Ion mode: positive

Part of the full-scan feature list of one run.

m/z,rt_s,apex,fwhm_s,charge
414.336,243,3.6e3,1,-
799.269,243,6.1e3,3,-
788.621,244,4.7e3,5,-
799.422,244,4.0e3,3,-
843.557,246,4.5e3,2,-
949.186,246,3.6e3,2,-
836.344,246,7.6e3,4,-
794.480,246,7.2e3,2,-
761.600,246,6.8e3,3,-
891.007,246,4.7e3,3,-
934.496,246,6.5e3,5,-
949.365,246,2.7e3,3,-
787.603,247,3.0e3,4,-
797.271,247,9.0e3,3,-
296.117,247,4.5e3,1,-
891.123,248,2.8e3,3,-
299.111,248,4.1e3,1,-
722.433,248,5.4e3,3,-
988.767,249,1.4e4,5,1
990.059,249,4.3e3,2,-
690.892,249,4.2e3,1,-
932.775,249,4.2e3,2,-
988.888,249,9.1e3,3,-
990.935,249,6.5e3,4,-
991.059,249,6.5e3,3,-
934.945,249,4.6e3,2,-
936.001,249,3.9e3,3,-
810.602,249,3.2e3,4,-
841.284,250,7.4e3,3,-
882.744,250,3.1e3,2,-
987.822,250,3.6e3,4,-
758.571,250,6.7e3,8,-
794.274,250,5.6e3,3,-
890.766,250,5.6e3,4,-
703.574,250,2.8e3,12,-
355.264,251,5.3e3,2,-
882.355,251,5.1e3,4,-
797.216,251,5.1e3,4,-
393.225,251,4.6e3,4,-
761.582,251,4.5e3,5,-
794.324,252,4.9e3,3,-
761.600,252,3.7e3,3,-
213.145,252,2.7e3,1,-
255.945,253,7.0e3,4,-
794.424,253,4.3e3,3,-
487.153,253,3.7e3,2,-
783.576,253,3.0e3,3,-
357.138,253,3.3e3,3,-
781.085,253,2.9e3,2,-
226.178,253,3.8e3,1,-
493.170,253,2.9e3,2,-
239.966,254,4.9e3,4,-
236.999,254,3.7e3,28,-
765.353,255,2.8e3,3,-
852.035,255,1.3e4,4,-
929.402,256,1.6e4,3,-
946.132,256,6.6e3,3,-
932.491,256,5.8e3,4,-
797.164,256,4.4e3,9,-
786.342,256,1.4e4,2,-
786.186,256,1.3e4,3,-
852.119,256,1.1e4,3,-
854.864,256,6.4e3,5,-
855.115,256,3.5e3,3,-
851.870,256,2.3e4,5,-
479.142,256,1.7e4,4,1
247.244,256,1.2e4,2,-
786.497,256,1.1e4,4,-
439.165,256,5.2e3,3,-
934.491,256,4.1e3,5,-
855.031,256,3.4e3,3,-
761.591,256,3.2e3,4,-
255.942,257,7.0e3,3,-
946.314,257,5.5e3,6,-
789.266,257,4.1e3,5,-
472.134,257,3.7e3,2,-
470.135,257,3.6e3,2,-
782.559,257,4.4e3,5,-
867.628,257,3.7e3,3,-
794.424,257,3.6e3,2,-
202.216,258,6.2e3,2,-
239.969,258,4.7e3,2,-
932.667,258,4.5e3,2,-
817.444,258,3.4e3,2,-
290.074,258,7.0e3,5,-
757.457,258,3.8e3,3,-
292.073,258,3.2e3,3,-
353.230,259,7.0e3,3,-
688.646,259,3.4e3,2,-
199.188,259,3.8e3,19,-
777.192,259,3.6e3,3,-
969.878,259,3.3e3,2,-
918.311,260,1.3e4,4,-
782.549,260,3.1e3,2,-
199.183,261,1.6e4,3,-
262.236,261,1.0e4,2,-
760.578,261,6.2e3,9,-
758.573,261,4.6e3,5,-
786.267,261,3.3e3,2,-
255.945,263,7.7e3,6,-
414.301,263,3.7e3,2,-
760.588,264,6.8e3,6,-
185.113,264,3.2e3,14,-
226.215,264,2.8e3,1,-
255.942,264,8.2e3,2,-
246.151,264,1.0e4,4,-
758.575,264,4.5e3,3,-
585.271,264,3.7e3,2,-
841.453,265,3.2e3,2,-
216.101,265,3.9e3,2,-
758.565,265,4.3e3,8,-
780.545,265,3.2e3,4,-
797.110,265,3.0e3,3,-
210.186,266,3.2e3,2,-
627.531,266,3.3e3,7,-
918.510,266,2.9e3,2,-
782.553,266,2.9e3,2,-
237.002,267,3.7e3,3,-
657.234,267,3.1e3,10,-
918.127,268,3.7e3,3,-
255.942,268,7.8e3,3,-
231.910,268,4.6e3,3,-
126.995,268,3.1e3,2,-
760.585,270,6.8e3,26,1
918.317,270,4.3e3,2,-
316.054,271,1.1e4,2,-
273.955,271,5.2e3,13,-
229.143,271,3.2e3,6,-
141.958,271,4.4e3,27,-
627.534,271,3.2e3,19,-
141.001,272,6.3e3,4,-
181.121,272,3.0e3,2,-
786.599,273,2.9e3,5,-
758.569,273,4.2e3,9,-
255.942,273,8.9e3,4,-
557.220,274,9.9e3,2,1
282.907,274,2.8e3,3,-
786.597,275,3.1e3,6,-
761.593,275,2.8e3,2,-
239.966,276,5.9e3,11,-
287.170,276,5.3e3,3,-
255.942,277,8.8e3,2,-
301.075,277,5.9e3,5,-
367.135,277,4.9e3,2,-
90.526,278,3.4e3,16,-
141.982,278,4.0e3,3,-
250.177,279,8.6e3,7,-
761.580,279,3.0e3,6,-
279.092,280,9.8e3,201,1
461.325,282,2.9e3,2,-
271.184,282,8.3e3,2,-
758.577,283,3.4e3,2,-
239.969,283,6.4e3,3,-
247.176,283,5.0e3,3,-
786.599,283,3.0e3,2,-
259.124,283,3.7e3,3,-
223.063,284,3.0e3,3,-
292.153,284,1.7e4,3,1
255.945,284,9.3e3,9,-
542.289,284,5.5e3,2,-
786.609,284,2.9e3,2,-
90.525,284,4.0e3,3,-
255.010,284,2.9e3,6,-
156.041,285,7.6e3,127,-
176.554,285,3.4e3,56,-
165.046,285,5.6e3,80,-
236.999,285,4.6e3,32,-
255.942,286,9.6e3,2,-
231.907,286,5.2e3,44,-
167.548,286,3.4e3,41,-
126.989,286,3.6e3,17,-
359.289,287,3.9e3,2,-
206.190,287,2.8e3,3,-
255.013,287,3.0e3,7,-
126.994,288,3.8e3,3,-
126.989,289,4.3e3,4,-
273.955,289,2.7e3,3,-
256.954,289,2.8e3,2,-
353.157,290,2.0e4,2,1
355.262,290,7.1e3,2,-
348.201,290,4.1e3,2,-
272.933,291,7.3e3,7,-
265.103,291,6.5e3,2,-
225.911,291,2.9e3,8,-
219.896,291,3.2e3,38,-
365.278,291,5.6e3,3,-
627.533,292,3.0e3,18,-
282.907,293,3.2e3,21,-
239.966,293,7.0e3,12,-
350.138,293,3.0e3,2,-
229.142,293,2.7e3,2,-
414.297,294,8.1e3,2,1
255.942,294,1.0e4,3,-
239.969,294,6.8e3,3,-
288.287,294,4.8e3,2,-
301.283,295,3.0e3,3,-
786.606,295,2.8e3,4,-
129.979,295,3.0e3,119,-
126.990,296,4.1e3,9,-
257.975,296,2.8e3,10,-
143.996,296,2.2e4,109,-
231.910,296,5.0e3,3,-
761.588,296,3.7e3,50,-
255.010,296,2.8e3,3,-
760.586,297,6.4e3,3,-
344.219,297,3.1e3,3,-
700.128,298,1.2e4,3,1
684.160,298,1.0e4,3,1
357.083,298,8.6e3,4,2
348.079,298,7.3e3,4,2
557.162,298,3.9e3,4,1
282.903,298,3.2e3,4,-
656.167,298,3.0e3,3,1
336.572,298,5.7e3,3,2
245.080,298,4.0e3,3,-
385.305,299,4.7e3,2,-
782.564,299,3.1e3,6,-
128.019,300,7.8e3,125,-
414.296,300,4.2e3,3,-
101.950,301,8.6e3,8,-
318.878,301,7.4e3,1,-
151.035,301,6.6e3,80,-
280.099,301,6.0e3,2,-
167.549,301,3.8e3,62,-
158.961,301,8.7e3,112,-
290.944,301,3.3e3,112,-
272.257,302,6.9e3,2,-
160.987,302,5.8e3,89,-
260.238,302,3.3e3,3,-
485.268,302,8.8e3,2,-
272.933,303,7.7e3,15,-
273.955,303,3.0e3,13,-
257.979,303,2.8e3,9,-
126.990,304,3.9e3,3,-
229.139,304,3.0e3,4,-
236.999,305,4.1e3,14,-
231.907,305,5.2e3,16,-
443.234,305,3.0e3,2,-
218.151,306,4.5e3,100,-
537.204,306,2.2e4,3,1
123.040,306,1.1e4,126,-
282.907,306,3.4e3,7,-
535.205,306,2.2e4,3,-
318.106,306,1.1e4,4,1
126.992,307,4.0e3,3,-
273.955,308,3.3e3,16,-
979.522,308,2.7e3,4,-
254.249,308,4.9e3,2,-
134.117,308,4.1e3,116,-
214.252,309,1.2e4,3,-
327.008,309,2.8e3,4,-
329.007,309,2.8e3,4,-
272.936,310,7.3e3,4,-
348.988,310,5.1e3,4,-
350.988,310,4.9e3,4,-
329.001,310,2.9e3,3,-
239.969,311,7.4e3,4,-
327.178,311,1.5e4,2,-
219.899,311,2.7e3,2,-
419.239,311,3.9e3,3,-
256.299,312,6.5e3,2,-
126.989,312,4.1e3,11,-
289.104,312,3.1e3,3,-
232.927,312,6.9e3,133,-
229.139,312,3.0e3,8,-
288.291,312,2.8e3,2,-
228.270,313,7.0e3,3,-
208.943,313,5.1e3,122,-
272.936,313,7.0e3,3,-
230.246,313,2.1e4,2,1
344.281,314,8.3e3,2,-
82.014,315,4.8e3,125,-
257.979,315,2.7e3,3,-
219.896,315,2.9e3,6,-
239.966,316,7.1e3,5,-
231.907,316,5.2e3,8,-
229.142,316,3.1e3,2,-
603.534,316,3.1e3,64,-
272.933,316,7.7e3,7,-
238.216,316,5.0e3,3,-
139.018,316,4.7e3,125,-
839.458,317,3.6e3,3,-
147.035,317,3.5e3,126,-
839.261,317,3.6e3,3,-
847.053,317,2.7e3,4,-
839.659,317,3.6e3,4,-
839.869,317,2.7e3,3,-
239.969,317,7.1e3,3,-
839.466,317,4.5e3,3,-
839.859,317,3.5e3,3,-
272.936,318,7.2e3,2,-
257.975,318,2.9e3,10,-
280.263,319,7.8e3,3,-
229.139,320,3.0e3,5,-
165.046,320,4.7e3,11,-
239.966,321,7.1e3,8,-
324.234,321,6.2e3,2,-
219.896,321,2.9e3,2,-
627.531,321,3.5e3,18,-
453.175,322,3.2e3,2,-
256.954,322,3.0e3,26,-
231.907,322,4.7e3,3,-
239.969,323,7.1e3,4,-
126.991,323,4.2e3,3,-
282.903,323,3.1e3,5,-
242.282,323,2.9e3,5,-
110.008,323,1.3e4,106,-
453.169,324,6.1e3,3,1
437.193,325,2.2e4,3,1
460.268,325,1.5e4,2,1
415.211,325,6.8e3,4,1
231.910,325,4.5e3,1,-
282.903,325,3.6e3,3,-
514.316,325,3.0e3,3,-
399.769,326,3.2e3,39,-
429.368,326,1.8e4,2,1
346.198,326,1.7e4,2,1
231.907,326,4.9e3,2,-
236.999,326,4.2e3,16,-
307.127,327,8.8e3,2,-
230.122,327,4.9e3,3,-
325.139,327,9.3e3,2,1
159.077,327,8.7e3,2,-
482.322,327,6.5e3,3,-
521.215,327,4.9e3,3,-
370.356,327,4.1e3,20,-
219.896,327,2.7e3,4,-
288.200,328,7.3e3,3,-
126.994,328,3.8e3,3,-
239.969,328,7.5e3,6,-
399.765,328,3.1e3,3,-
337.233,329,5.0e3,5,-
293.209,329,5.0e3,4,-
468.309,330,1.9e4,3,1
490.286,330,2.8e3,2,-
225.090,330,3.3e3,3,-
457.230,330,7.5e3,3,1
362.890,331,2.1e4,2,-
318.878,331,8.5e3,1,-
231.910,331,6.5e3,3,-
188.917,331,6.0e3,2,-
273.955,331,4.3e3,23,-
158.027,331,2.2e4,126,-
167.012,331,1.6e4,105,-
255.945,331,1.2e4,64,-
539.207,331,1.0e4,3,1
176.554,331,3.5e3,69,-
242.282,332,6.9e3,4,-
258.278,332,3.8e3,3,-
531.264,332,3.7e3,2,1
229.142,332,3.0e3,4,-
318.300,332,1.4e4,4,1
258.281,332,4.2e3,3,-
272.200,333,1.6e4,3,-
231.907,333,4.9e3,3,-
256.168,333,4.3e3,2,-
257.975,333,3.0e3,7,-
459.377,333,5.5e3,3,-
288.200,334,8.5e3,3,1
459.381,334,5.2e3,3,-
231.910,334,5.0e3,2,-
399.767,334,3.8e3,5,-
185.115,334,5.7e3,112,-
627.532,334,3.7e3,53,-
282.903,335,3.3e3,7,-
231.907,335,5.0e3,3,-
455.386,335,7.0e3,3,1
165.046,335,4.8e3,36,2
225.911,335,3.4e3,37,-
426.262,336,9.6e3,2,1
165.987,336,2.8e3,10,-
236.999,336,3.7e3,26,-
175.133,336,6.2e3,3,-
790.557,336,3.1e3,47,-
382.317,337,1.4e4,3,1
73.532,337,3.7e3,113,-
254.641,337,2.9e3,3,-
552.261,337,1.3e4,2,1
262.637,337,8.8e3,3,-
468.527,337,8.5e3,2,-
295.609,337,7.1e3,3,2
569.251,337,4.3e3,3,-
282.907,337,3.3e3,17,-
149.060,337,3.2e3,2,-
492.308,338,5.7e3,3,1
177.957,338,3.4e3,2,-
357.277,338,3.5e3,3,-
263.201,338,1.5e4,3,-
396.309,338,3.5e3,3,-
437.194,338,3.3e3,6,-
125.085,338,2.9e3,26,-
452.273,339,2.9e3,3,-
256.954,340,2.9e3,14,-
518.322,340,1.4e4,3,1
272.936,340,6.8e3,3,-
350.254,340,4.8e3,5,1
278.638,340,4.0e3,3,-
112.978,341,1.2e4,119,-
446.313,341,3.2e3,2,-
384.295,341,3.0e3,3,-
